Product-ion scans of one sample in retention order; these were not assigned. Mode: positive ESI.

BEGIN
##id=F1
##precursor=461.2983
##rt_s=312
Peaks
(84.0862 978) | (110.0763 1110) | (116.0760 1724) |
(128.0751 1002) | (130.0897 1599) | (133.0659 1210) |
(137.0997 1392) | (149.1369 820) | (156.1416 1442) |
(168.1722 920) | (175.1477 787) | (177.1283 746) |
(182.1186 729) | (187.1294 746) | (208.0976 1376) |
(211.1196 770) | (213.1289 1160) | (222.1884 746) |
(225.1307 779) | (231.0629 812) | (238.1474 770) |
(255.1647 1052) | (274.1426 6123) | (275.1402 1143) |
(291.1669 903) | (292.1487 1036) | (304.2106 746) |
(337.1755 10000) | (338.1835 1798) | (339.1833 886) |
(339.2613 828) | (351.2604 754) | (377.2466 1781) |
(380.2578 878) | (405.2278 729) | (447.2402 820)
END

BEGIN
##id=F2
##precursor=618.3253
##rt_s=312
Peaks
(116.0746 6382) | (120.0852 2329) | (129.0702 1387) |
(148.0065 5786) | (156.0849 1344) | (164.0718 1593) |
(197.1095 1636) | (197.1314 2329) | (200.1447 5601) |
(215.1187 4346) | (216.1216 1604) | (227.1536 2307) |
(244.1247 1658) | (263.1409 3325) | (265.1346 1431) |
(311.1418 1874) | (312.1627 2698) | (328.1995 10000) |
(337.2510 1527) | (355.2747 1409) | (356.1964 6328) |
(393.2350 2167) | (394.2429 2200) | (395.2554 3401) |
(411.2519 1993) | (415.9753 1420) | (477.9774 2416) |
(484.2488 3804) | (485.2451 2610) | (502.2619 5830) |
(503.2645 3250) | (518.2505 2491) | (520.2684 3413) |
(538.2394 1495) | (539.2778 1538) | (540.0018 6011)
END

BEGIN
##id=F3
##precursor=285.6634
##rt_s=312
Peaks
(93.0740 1487) | (95.0891 2510) | (96.0933 1229) |
(107.0901 2388) | (119.0861 1394) | (121.1064 1823) |
(133.1067 1665) | (135.1199 1530) | (147.0692 1208) |
(147.1216 1315) | (159.1200 4167) | (160.1207 1259) |
(161.1348 2859) | (173.0737 1072) | (173.1356 1945) |
(175.0881 1022) | (185.1300 1072) | (189.0423 1622) |
(192.0877 1237) | (193.0499 1715) | (196.0970 1165) |
(197.1071 3237) | (201.1675 1509) | (203.0582 2208) |
(203.1030 1465) | (206.1148 1902) | (211.1113 1051) |
(215.1218 6221) | (217.0741 1329) | (224.1267 10000) |
(231.0887 1444) | (233.1311 2230) | (255.0966 1858) |
(269.1046 3352) | (271.1196 2351) | (283.1188 1251)
END

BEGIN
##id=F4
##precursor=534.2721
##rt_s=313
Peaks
(95.0926 430) | (127.0917 462) | (130.0731 494) |
(135.1218 643) | (143.0370 558) | (147.0506 441) |
(172.1118 547) | (182.0948 494) | (184.0756 876) |
(195.1363 520) | (211.1007 749) | (218.0929 489) |
(225.1540 451) | (227.1468 441) | (229.0544 701) |
(230.0231 483) | (236.1582 430) | (243.1425 446) |
(244.0320 435) | (411.2114 1041) | (429.1994 680) |
(429.2368 1412) | (430.2262 531) | (447.2393 6558) |
(448.2533 1232) | (449.2487 451) | (465.2503 10000) |
(466.2556 2603) | (483.2674 2347) | (484.2682 722) |
(493.2442 807) | (511.2604 1136) | (529.2157 446) |
(531.3289 2300) | (531.3636 1615) | (532.3324 2151)
END

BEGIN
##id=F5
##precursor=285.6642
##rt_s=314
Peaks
(93.0764 1642) | (95.0819 1199) | (105.0754 1722) |
(107.0913 3027) | (110.0731 1281) | (119.0910 2468) |
(143.0847 1223) | (146.0633 1246) | (147.1222 1653) |
(151.0354 1293) | (158.1123 1537) | (159.1153 2107) |
(161.1361 3596) | (173.1012 1118) | (175.1121 1490) |
(178.1033 1281) | (181.0519 1722) | (185.1387 1595) |
(187.1508 1106) | (196.1038 1246) | (203.0968 1665) |
(206.1171 5776) | (207.0571 1432) | (211.1499 1991) |
(215.1200 10000) | (221.0728 1316) | (224.1257 9385) |
(233.1281 3086) | (241.0690 1211) | (251.1804 1281) |
(253.1069 1373) | (269.1061 3015) | (269.1924 2048) |
(271.1191 3701)
END

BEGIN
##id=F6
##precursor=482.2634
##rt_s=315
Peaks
(86.1034 944) | (117.0737 403) | (120.0844 1147) |
(126.1313 670) | (129.0670 307) | (132.0863 1481) |
(145.1049 424) | (158.0989 4919) | (159.1038 634) |
(159.1212 337) | (160.0783 870) | (160.1085 397) |
(161.1186 327) | (166.0874 400) | (169.1360 1354) |
(175.1107 634) | (176.1088 10000) | (177.1145 977) |
(180.1030 353) | (186.0918 377) | (188.1453 3425) |
(189.1487 1107) | (197.1329 313) | (203.1196 660) |
(204.1020 343) | (217.1707 384) | (245.1659 1317) |
(261.0990 310) | (271.1670 363) | (273.1651 327) |
(279.1664 820) | (289.1903 4287) | (290.1890 980) |
(317.1868 334) | (335.1792 327) | (381.2223 370)
END

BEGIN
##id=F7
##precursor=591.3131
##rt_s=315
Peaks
(123.0522 544) | (126.0266 784) | (131.0505 556) |
(139.0383 1294) | (153.0977 574) | (156.0783 597) |
(175.1134 948) | (177.0557 544) | (180.1019 1593) |
(181.0436 609) | (183.0269 1903) | (185.0708 574) |
(190.9531 562) | (199.0801 685) | (201.0383 2230) |
(208.0637 568) | (223.1489 673) | (227.1155 574) |
(258.1630 761) | (268.1152 568) | (276.2031 568) |
(335.2324 901) | (344.1708 1007) | (345.1421 2084) |
(346.1486 797) | (353.2470 586) | (355.2611 1252) |
(359.1247 568) | (364.2239 603) | (373.2838 539) |
(413.2643 10000) | (414.2668 3613) | (431.2727 1370) |
(452.3180 556) | (478.2604 1147) | (591.3151 3501)
END

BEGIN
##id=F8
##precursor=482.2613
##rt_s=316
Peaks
(86.1011 1655) | (118.0640 339) | (119.0837 339) |
(120.0826 1172) | (129.0732 552) | (132.0843 1311) |
(149.0585 330) | (156.0828 324) | (158.0984 3337) |
(159.1004 626) | (160.0759 1224) | (160.1094 456) |
(161.0836 518) | (162.0580 518) | (166.0874 1181) |
(169.1348 1422) | (173.1311 413) | (176.1096 10000) |
(177.1099 1237) | (180.1049 327) | (188.1448 3552) |
(189.1509 1024) | (197.1332 629) | (203.1164 802) |
(204.1062 691) | (223.1529 370) | (227.1438 336) |
(245.1624 1816) | (254.0778 463) | (271.1759 453) |
(279.1722 435) | (289.1920 3796) | (290.2440 401) |
(335.1780 333) | (381.2015 321) | (449.2318 358)
END

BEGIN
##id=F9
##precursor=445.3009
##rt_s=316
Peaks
(89.0442 179) | (91.0576 185) | (93.0735 173) |
(95.0926 302) | (100.0274 273) | (111.0550 179) |
(121.1046 230) | (131.0886 244) | (133.1022 407) |
(135.1201 206) | (137.0999 246) | (145.0667 312) |
(145.1061 193) | (146.0299 193) | (146.1118 222) |
(153.1013 1013) | (159.1208 257) | (163.0847 583) |
(170.1045 310) | (175.1142 222) | (177.0581 379) |
(178.1310 173) | (180.1101 244) | (181.0956 377) |
(184.0748 193) | (185.1351 196) | (198.1332 244) |
(216.1055 310) | (254.1304 183) | (257.1878 273) |
(276.1218 200) | (397.1946 216) | (425.1809 230) |
(427.2425 411) | (427.2887 515) | (445.3042 10000)
END

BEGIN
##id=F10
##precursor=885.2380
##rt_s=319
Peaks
(98.0635 368) | (126.0217 357) | (149.0239 385) |
(169.1358 357) | (175.0439 474) | (177.0581 1194) |
(223.1425 391) | (229.1284 469) | (251.0978 441) |
(259.0912 452) | (261.1652 396) | (297.2340 363) |
(297.2827 363) | (300.1240 430) | (307.2234 469) |
(321.1378 379) | (341.2635 402) | (343.0823 787) |
(347.1007 525) | (373.2749 441) | (475.8784 430) |
(479.1921 374) | (523.1903 413) | (534.2252 714) |
(536.2336 391) | (542.2118 435) | (542.2463 402) |
(547.2182 385) | (579.1422 787) | (593.4079 385) |
(618.2113 396) | (631.6923 480) | (641.2521 368) |
(858.3964 402) | (868.3399 391) | (885.2403 10000)
END

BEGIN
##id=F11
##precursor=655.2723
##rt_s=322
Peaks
(126.0747 157) | (142.9425 185) | (145.0288 166) |
(156.0858 138) | (169.1255 161) | (171.0413 168) |
(175.1133 202) | (177.0539 556) | (180.1017 323) |
(184.0702 138) | (208.0777 157) | (209.0649 151) |
(215.1339 142) | (227.1062 172) | (285.1743 140) |
(288.1214 155) | (303.1714 170) | (322.1908 147) |
(334.0983 163) | (363.0891 172) | (365.2183 194) |
(433.9822 138) | (460.1917 136) | (462.2751 202) |
(520.2654 254) | (521.2731 226) | (534.2068 157) |
(536.2296 437) | (537.2101 204) | (538.2196 163) |
(540.2584 142) | (542.2524 754) | (543.2574 235) |
(638.1664 153) | (653.3522 140) | (655.2747 10000)
END

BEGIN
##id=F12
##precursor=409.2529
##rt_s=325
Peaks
(92.0656 704) | (95.0788 810) | (105.0721 818) |
(111.1051 737) | (128.0729 1393) | (129.0722 842) |
(133.0957 842) | (135.1207 1360) | (136.0524 648) |
(137.0938 955) | (145.1021 1644) | (147.1190 1425) |
(157.1082 801) | (159.1221 1053) | (175.0800 834) |
(180.0990 1012) | (184.1248 640) | (191.0456 680) |
(199.1520 680) | (202.0917 891) | (219.0114 623) |
(241.1801 688) | (259.1179 664) | (262.1714 648) |
(263.0829 3457) | (264.0895 1320) | (302.0918 729) |
(309.0810 696) | (309.1674 648) | (353.2441 810) |
(362.2993 2825) | (363.3074 2649) | (364.3060 826) |
(391.2150 826) | (407.2477 769) | (409.2521 10000)
END

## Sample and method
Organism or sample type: Mus musculus
Acquired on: maXis 4G
Extract: methanol-water (7:3)
Material: feces
Time: time point 3
Treatment: vehicle
Study: Bile acids gavage experiment
